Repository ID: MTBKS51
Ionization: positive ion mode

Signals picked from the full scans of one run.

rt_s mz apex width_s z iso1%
974 335.273 1.1e2 35 - -
974 598.512 1.1e2 6 - -
974 366.310 1.0e2 26 - -
974 543.426 9.0e1 6 - -
974 435.352 7.9e1 6 - -
974 567.421 7.6e1 6 - -
974 497.465 7.5e1 5 - -
974 484.467 6.1e1 4 - -
974 407.327 4.6e1 21 - -
974 740.637 3.9e1 4 - -
974 648.603 1.1e2 6 - -
974 423.340 1.1e2 23 - -
974 584.478 1.1e2 5 - -
974 513.398 9.4e1 9 - -
974 544.457 9.1e1 6 - -
974 437.367 9.0e1 8 - -
974 452.385 8.9e1 4 - -
974 503.420 7.4e1 4 - -
974 476.392 7.0e1 5 - -
974 652.647 6.8e1 8 - -
974 439.370 6.6e1 5 - -
974 690.656 6.6e1 5 - -
974 611.159 4.5e1 5 - -
974 547.364 4.4e1 6 - -
975 589.520 1.0e2 9 - -
975 481.426 8.8e1 12 - -
975 511.487 8.2e1 3 - -
975 626.534 8.0e1 3 - -
975 635.588 8.0e1 7 - -
975 540.428 7.8e1 4 - -
975 464.398 7.4e1 11 - -
975 436.367 6.1e1 5 - -
975 630.443 4.8e1 14 - -
975 514.395 4.7e1 3 - -
975 472.355 4.4e1 4 - -
975 679.661 3.8e1 4 - -
975 528.536 3.6e1 11 - -
975 357.254 1.2e2 42 - -
975 547.475 1.1e2 24 - -
975 577.531 1.1e2 9 - -
